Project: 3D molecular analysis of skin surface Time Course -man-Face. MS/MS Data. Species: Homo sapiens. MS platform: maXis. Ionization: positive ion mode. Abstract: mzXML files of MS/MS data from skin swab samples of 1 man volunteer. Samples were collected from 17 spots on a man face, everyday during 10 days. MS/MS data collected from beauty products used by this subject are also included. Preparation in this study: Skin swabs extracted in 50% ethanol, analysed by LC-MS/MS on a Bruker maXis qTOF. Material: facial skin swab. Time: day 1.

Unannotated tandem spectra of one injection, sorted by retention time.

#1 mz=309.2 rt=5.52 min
115.4 47
217.0 28
222.1 40
241.1 34
251.1 28
290.1 31
301.5 11
306.2 14
307.2 22
309.1 37
309.2 100

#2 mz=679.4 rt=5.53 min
128.9 14
215.1 11
232.0 16
331.2 12
335.2 18
404.2 11
404.3 15
437.9 11
438.2 15
439.3 15
490.5 16
553.1 14
554.0 10
584.0 11
595.7 11
634.8 13
677.8 21
679.5 100

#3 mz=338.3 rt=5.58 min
102.2 3
146.7 9
159.1 12
200.9 13
213.4 16
225.1 12
280.9 8
283.1 15
315.1 7
319.4 12
322.5 5
330.4 10
336.2 14
336.2 7
337.9 11
338.1 11
338.3 100
338.6 11

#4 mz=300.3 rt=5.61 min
105.6 16
106.1 28
113.4 4
121.1 27
145.9 34
156.2 25
187.1 22
203.0 12
220.2 33
257.2 14
258.3 25
275.2 24
282.3 19
283.3 22
300.3 100

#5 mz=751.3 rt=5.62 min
230.9 18
337.1 13
337.1 17
352.0 14
437.1 18
437.2 100
438.2 14
439.2 17
440.7 20
446.8 19
451.2 20
498.9 13
504.9 15
604.3 24
660.7 14
688.4 17
706.4 17
739.7 19

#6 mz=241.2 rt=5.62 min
170.0 46
241.1 31
241.2 100
241.6 12

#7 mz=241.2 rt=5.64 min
97.6 21
105.7 16
111.1 24
118.8 25
163.2 23
177.0 19
180.6 30
213.2 20
216.0 15
219.6 15
220.0 12
222.0 22
225.0 28
239.1 26
239.1 13
241.1 16
241.2 100
241.5 14

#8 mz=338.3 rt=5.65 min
149.3 17
179.6 15
207.0 8
241.9 22
247.5 4
270.0 20
272.9 15
279.9 17
291.9 12
294.9 12
314.0 15
334.7 6
334.8 9
336.2 11
336.2 14
338.1 38
338.3 100

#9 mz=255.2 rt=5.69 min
98.6 6
117.1 25
121.1 21
139.1 22
146.1 19
163.8 13
185.2 25
194.9 19
195.4 10
196.0 19
219.1 23
221.2 4
253.1 21
255.2 100

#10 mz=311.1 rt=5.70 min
123.8 6
124.3 23
225.1 26
254.9 31
271.1 14
283.1 48
286.3 36
296.3 28
296.8 15
309.1 100
309.2 28
309.2 43
311.1 67
311.2 35
311.3 32

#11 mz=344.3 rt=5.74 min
84.3 24
111.6 27
151.1 30
173.1 24
196.9 27
216.9 28
226.2 31
262.1 24
265.2 29
280.2 27
287.0 28
301.2 23
301.9 19
307.2 22
341.3 20
342.2 20
344.2 53
344.3 100

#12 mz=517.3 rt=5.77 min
80.6 11
104.0 83
227.0 75
233.0 57
265.9 100
306.9 98
312.0 47
385.2 57
394.9 64
427.9 83
469.8 68
499.8 62
517.2 60

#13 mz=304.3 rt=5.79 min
106.1 7
169.1 44
170.9 37
177.0 43
192.9 27
235.1 46
246.1 19
265.8 33
304.2 26
304.3 100
304.3 34

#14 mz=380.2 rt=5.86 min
101.0 42
147.3 5
219.0 32
239.2 22
239.7 42
241.9 36
292.2 29
345.3 31
352.9 32
353.2 42
380.2 26
380.3 100

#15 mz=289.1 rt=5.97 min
96.9 3
100.8 4
159.0 3
171.1 3
177.0 7
178.9 4
186.9 4
202.5 3
220.9 4
233.1 30
235.9 3
236.6 4
249.1 3
251.1 3
252.5 3
272.9 3
287.2 3
289.2 100

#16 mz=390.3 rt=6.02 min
132.7 16
166.3 10
207.1 18
211.9 13
247.0 19
282.9 17
313.5 15
320.3 27
327.9 24
329.2 25
329.2 26
333.1 16
351.2 14
385.1 16
387.2 18
388.3 23
390.3 100
390.4 13

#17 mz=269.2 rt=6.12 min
76.7 16
119.0 26
135.0 26
149.0 15
159.0 23
169.2 25
176.1 29
206.1 22
228.2 23
229.0 23
229.2 16
238.5 18
253.2 21
267.1 27
269.0 17
269.1 28
269.2 19
269.2 100

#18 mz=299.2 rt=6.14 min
108.7 7
125.1 11
164.1 13
177.3 7
185.0 7
234.4 9
257.2 9
265.3 10
274.0 6
282.2 3
282.3 7
296.5 12
299.2 100

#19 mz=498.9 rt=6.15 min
119.5 52
227.0 100
280.1 47
497.3 47
498.6 39

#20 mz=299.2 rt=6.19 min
124.6 9
153.1 7
157.1 7
179.5 10
181.2 8
181.5 4
183.1 9
208.9 6
237.8 5
240.0 8
256.3 6
271.3 10
277.1 8
279.2 7
283.2 5
297.1 5
297.2 9
299.2 100

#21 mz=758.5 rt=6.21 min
148.0 75
183.1 67
214.1 58
288.9 52
311.0 51
426.1 54
447.0 88
472.9 66
507.3 67
551.1 64
636.0 46
639.3 72
642.8 46
710.8 55
734.5 67
739.8 64
756.1 54
758.5 100

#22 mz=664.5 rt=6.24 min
147.1 92
154.1 62
218.1 100
226.9 95
327.2 48
395.3 48
453.3 42
468.9 78
494.8 42
528.0 23
529.9 52
560.9 45
576.2 50
595.1 57
595.2 32
596.3 57
647.4 57
664.5 93

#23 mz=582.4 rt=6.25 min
77.5 29
129.0 31
129.2 35
170.1 38
199.1 25
259.1 31
306.6 24
310.9 31
311.0 43
331.2 24
395.0 24
421.1 31
431.1 25
445.1 30
469.2 24
550.9 25
580.3 22
582.4 100

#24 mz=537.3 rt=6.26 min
91.7 17
199.1 12
237.0 14
243.1 12
262.9 18
293.2 13
295.1 13
296.0 12
299.1 16
331.2 10
337.3 12
399.2 10
425.2 15
471.1 10
515.9 13
517.2 11
535.3 10
537.3 100

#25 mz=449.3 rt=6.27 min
95.3 20
138.5 14
244.0 13
246.1 6
263.1 13
308.1 2
309.0 11
322.9 14
339.3 13
387.8 14
388.2 17
389.9 14
401.2 7
447.3 16
447.3 12
449.2 18
449.3 100
449.4 20

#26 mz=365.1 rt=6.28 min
102.1 12
106.7 10
167.3 10
196.1 12
227.2 13
241.2 10
242.0 13
243.1 10
250.7 10
268.1 12
284.3 16
304.1 12
321.2 12
349.2 10
362.2 13
362.8 23
365.1 100
365.2 19

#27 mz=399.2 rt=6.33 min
82.9 20
101.1 39
143.0 31
184.0 29
195.8 4
199.1 100
260.2 43
263.1 15
283.3 25
291.2 58
299.2 96
300.2 28
332.9 31
397.3 29
399.2 79

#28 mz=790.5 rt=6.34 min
227.0 32
280.4 20
294.9 22
321.1 26
389.3 22
392.3 100
393.0 19
393.3 23
394.3 27
420.9 27
421.2 22
422.2 25
423.2 22
427.3 21
445.7 20
447.3 23
565.0 24
724.9 19

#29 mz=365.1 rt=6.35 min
159.0 17
179.9 16
192.4 13
228.2 5
235.0 13
241.9 13
250.2 13
264.2 13
313.2 11
319.0 9
331.3 13
334.8 16
340.2 14
349.3 12
351.3 9
362.3 9
363.2 8
365.1 100

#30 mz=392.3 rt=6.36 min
89.7 43
114.1 39
149.0 25
149.0 28
172.8 48
179.3 25
191.1 52
223.1 29
242.6 9
262.9 41
285.2 26
298.2 33
330.2 32
333.1 30
351.2 34
390.2 48
392.3 100
392.6 14

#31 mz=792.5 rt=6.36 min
128.9 42
129.0 38
162.9 37
195.1 37
246.4 41
271.1 54
274.4 32
321.2 46
354.9 50
392.3 100
420.3 41
421.2 46
422.2 51
433.2 40
470.7 33
521.9 39
538.9 35
651.4 37

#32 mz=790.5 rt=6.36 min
227.0 38
338.9 36
377.8 35
392.3 25
394.3 30
395.4 49
398.8 53
421.2 100
422.2 27
422.9 43
451.0 32
485.0 26
605.7 45
655.9 36
664.3 41
705.3 42
769.4 47
771.9 29

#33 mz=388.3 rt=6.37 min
163.8 48
163.9 6
277.2 32
287.8 31
311.1 9
354.3 15
363.8 5
388.3 100

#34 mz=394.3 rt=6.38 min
124.7 10
192.9 11
210.6 11
213.8 14
227.0 17
249.2 11
271.0 8
279.9 9
282.2 8
292.4 10
351.2 11
355.1 11
374.2 14
391.3 12
392.3 81
394.1 10
394.3 100
394.4 13

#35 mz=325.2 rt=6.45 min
86.3 30
113.6 33
137.1 30
214.9 28
227.9 15
234.9 17
252.0 25
252.2 30
265.8 22
283.3 20
285.3 20
286.3 19
290.3 23
302.8 17
303.3 20
305.1 17
310.3 35
325.2 100

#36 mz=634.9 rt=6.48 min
112.1 26
159.0 30
226.9 24
228.0 26
241.1 50
281.9 25
298.9 42
301.1 29
306.2 30
313.4 28
354.3 29
362.9 100
371.7 14
430.9 39
467.3 30
468.9 21
526.8 47
575.9 39

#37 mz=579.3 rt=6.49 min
153.9 33
194.2 31
246.1 26
256.9 22
300.4 42
300.6 40
301.1 100
302.1 31
306.9 31
354.3 33
420.8 31
442.9 39
447.9 22
498.8 25
502.1 33
545.1 25
577.2 30
577.4 45

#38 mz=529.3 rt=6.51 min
134.1 31
197.0 28
250.2 23
259.2 25
263.1 37
271.0 26
299.0 54
301.1 33
307.1 44
352.9 26
379.2 31
392.9 36
448.3 43
486.2 28
518.8 32
526.3 41
527.3 26
529.3 100

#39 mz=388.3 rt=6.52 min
107.1 41
149.4 11
189.0 42
190.0 41
207.0 36
225.1 50
227.0 42
243.2 31
277.8 44
281.0 37
349.1 42
356.5 51
369.4 22
388.2 35
388.3 100

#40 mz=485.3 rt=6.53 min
155.4 6
168.9 21
288.9 24
364.9 21
401.9 10
469.9 10
482.3 5
482.8 19
483.7 15
485.3 100
485.4 19
485.6 7

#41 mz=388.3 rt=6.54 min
83.8 25
95.1 11
95.7 10
149.0 22
223.1 16
241.0 16
268.3 14
297.1 26
347.2 19
385.4 21
388.3 100

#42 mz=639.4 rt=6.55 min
76.1 20
227.0 49
230.0 21
232.1 24
305.1 20
308.9 23
430.9 31
431.9 21
435.2 16
447.9 21
512.2 20
553.3 26
561.4 16
569.1 17
569.3 20
607.3 26
636.5 22
639.4 100

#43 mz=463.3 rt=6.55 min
124.6 8
210.1 10
230.1 10
234.9 14
271.0 11
330.9 12
349.1 9
349.2 11
353.3 7
378.9 12
385.9 10
391.2 8
396.9 13
417.1 6
445.5 13
447.1 15
463.3 100
463.4 11

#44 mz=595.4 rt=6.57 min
126.3 46
224.6 48
243.1 63
297.2 45
313.2 41
331.2 38
348.9 65
362.9 80
365.2 65
395.2 41
454.7 55
486.9 44
509.3 54
512.8 41
525.4 58
539.5 41
593.4 56
595.4 100

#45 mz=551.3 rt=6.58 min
105.6 14
199.1 27
276.0 19
276.9 19
288.9 17
297.2 23
360.2 17
371.1 27
408.9 16
414.9 24
418.9 23
424.9 18
434.9 18
479.3 16
510.1 24
514.3 13
551.4 100
551.7 16

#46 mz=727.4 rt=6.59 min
184.1 7
199.1 7
227.1 6
232.1 5
287.2 5
344.9 5
376.2 6
383.8 6
390.7 5
402.8 6
453.2 6
455.2 6
463.3 6
578.9 6
641.3 10
642.4 6
727.5 100
727.6 5

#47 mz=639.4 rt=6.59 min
96.9 13
100.8 12
119.6 12
127.0 13
171.1 11
218.1 10
227.0 10
232.1 10
283.3 10
293.0 9
331.2 10
334.1 11
365.1 11
487.6 11
526.3 10
546.7 12
553.3 11
639.4 100

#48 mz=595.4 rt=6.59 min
98.0 14
112.1 16
134.0 14
155.1 13
159.0 17
163.1 14
201.0 15
252.7 14
362.9 13
473.7 13
498.9 13
509.3 20
523.3 12
529.4 14
583.4 15
592.6 14
593.2 13
595.4 100

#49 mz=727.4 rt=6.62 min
200.1 14
226.9 11
229.0 12
259.1 12
267.0 11
273.1 12
320.3 11
391.9 9
399.3 9
502.8 9
564.8 13
640.9 9
682.4 14
684.0 9
724.5 10
727.5 100
727.6 9
727.7 10

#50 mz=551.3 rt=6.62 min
86.1 10
158.2 10
188.1 11
199.1 9
210.0 10
230.9 9
250.2 8
287.2 10
288.1 8
410.6 10
425.2 10
432.1 9
465.2 13
466.2 8
468.3 8
551.3 8
551.4 100
551.7 9

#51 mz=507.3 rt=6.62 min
153.6 12
170.1 14
174.7 22
177.0 13
183.1 16
228.0 12
244.9 9
288.9 17
340.2 19
359.8 23
454.4 19
455.2 12
474.9 9
504.8 13
505.3 13
507.3 100
507.4 12
507.6 11

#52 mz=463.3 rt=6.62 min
93.5 8
127.0 8
135.1 15
173.4 10
199.1 15
250.6 9
262.3 12
271.0 9
294.9 10
296.7 12
298.3 13
301.1 13
363.9 9
381.4 9
430.9 9
461.2 13
461.3 10
463.3 100

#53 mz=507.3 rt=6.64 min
155.1 18
156.1 12
175.1 16
243.1 15
262.1 15
341.1 15
369.3 14
379.1 12
381.2 17
421.2 21
421.2 13
422.2 19
446.1 14
447.1 13
467.0 17
493.2 16
507.3 100
507.4 12

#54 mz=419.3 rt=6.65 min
143.3 13
201.2 2
232.5 14
259.1 9
260.0 17
305.9 11
309.2 10
312.0 8
318.0 6
339.3 2
351.2 11
392.8 14
416.8 7
417.2 14
418.9 3
419.2 11
419.3 100

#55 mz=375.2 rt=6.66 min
89.6 14
94.2 13
119.8 24
121.1 16
235.4 21
261.0 18
261.1 19
265.2 16
329.2 19
330.3 6
358.2 21
372.3 17
373.2 16
375.2 17
375.2 100

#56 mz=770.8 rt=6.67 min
130.0 66
204.1 44
226.9 67
299.2 48
301.2 66
314.0 100
362.9 56
425.9 56
446.8 57
482.9 52
499.9 72
541.3 57
567.3 74
590.9 52
683.8 80
702.9 71
727.5 92
733.0 66

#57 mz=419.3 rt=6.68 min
117.3 7
159.0 8
190.2 6
196.2 9
201.9 9
208.8 8
223.5 6
257.7 9
286.6 6
292.0 7
328.2 9
329.9 7
336.9 6
412.7 7
417.2 6
417.2 7
417.3 8
419.3 100

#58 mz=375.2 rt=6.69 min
96.4 7
138.3 5
212.5 10
256.4 10
268.9 9
271.6 6
276.7 6
282.0 7
322.5 8
342.4 14
372.1 5
372.3 6
372.4 11
373.3 9
375.1 7
375.2 17
375.3 100
375.3 9

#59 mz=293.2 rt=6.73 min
77.5 4
103.8 15
129.2 20
132.1 6
158.5 19
159.0 24
180.1 15
199.1 11
223.0 14
227.0 54
247.2 10
249.1 9
275.9 16
291.1 15
291.1 11
291.2 16
293.2 100
293.2 16

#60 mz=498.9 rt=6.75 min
103.5 22
104.7 13
159.6 6
227.0 100
288.9 44
294.9 29
305.9 45
355.2 34
362.9 41
411.5 27
415.0 23
419.6 41
423.9 28
425.8 27
474.8 52
499.2 22
